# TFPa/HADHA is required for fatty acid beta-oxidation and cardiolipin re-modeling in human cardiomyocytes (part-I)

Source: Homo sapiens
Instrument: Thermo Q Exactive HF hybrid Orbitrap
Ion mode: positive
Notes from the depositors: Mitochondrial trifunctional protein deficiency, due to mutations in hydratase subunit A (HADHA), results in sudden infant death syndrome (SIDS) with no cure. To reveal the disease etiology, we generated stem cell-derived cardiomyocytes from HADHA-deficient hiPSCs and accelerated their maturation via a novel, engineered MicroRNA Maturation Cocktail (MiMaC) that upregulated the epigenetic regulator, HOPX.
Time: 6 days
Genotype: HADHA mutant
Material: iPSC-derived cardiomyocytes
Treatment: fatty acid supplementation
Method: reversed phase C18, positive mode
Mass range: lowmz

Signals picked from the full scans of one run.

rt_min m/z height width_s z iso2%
5.30 793.5548 6.0e5 3 - -
5.30 279.1680 3.2e5 3 - -
5.30 1180.9075 3.0e5 2 - -
5.30 188.1344 2.4e5 2 - -
5.31 882.6061 1.7e6 4 1 -
5.31 710.8499 7.6e5 3 - -
5.31 759.4964 7.6e5 3 - -
5.31 159.0110 7.3e5 25 - -
5.31 279.1503 3.4e5 4 - -
5.31 129.1022 2.7e5 2 - -
5.33 773.5281 7.3e5 3 - -
5.34 674.5111 6.2e5 3 - -
5.37 778.5643 1.4e6 4 - -
5.37 755.8550 1.2e6 2 - -
5.37 772.0748 1.2e6 1 - -
5.37 761.2120 7.2e5 3 - -
5.38 124.9997 1.7e6 3 - -
5.38 190.8952 4.7e5 3 - -
5.39 771.5746 1.4e6 4 - -
5.39 736.5388 1.3e6 2 - -
5.39 787.9317 9.3e5 3 - -
5.41 735.6135 1.4e6 3 - -
5.41 760.1858 1.2e6 3 - -
5.41 760.9652 1.4e6 3 - -
5.41 215.0875 6.2e5 6 - -
5.42 772.0743 1.1e6 2 - -
5.42 190.0195 3.7e5 4 - -
5.43 197.6411 3.3e5 5 - -
5.43 197.6366 4.5e5 4 - -
5.45 202.6463 1.9e6 4 - -
5.45 202.6522 1.2e6 4 - -
5.45 202.8973 1.1e6 3 - -
5.45 760.3400 9.5e5 5 - -
5.45 814.2463 8.2e5 3 - -
5.45 202.9027 5.0e5 4 - -
5.46 832.5825 1.1e6 3 - -
5.46 786.2015 4.3e5 4 - -
5.46 757.6228 3.8e5 5 - -
5.46 216.0956 7.5e5 2 - -
5.46 279.1499 3.0e5 2 - -
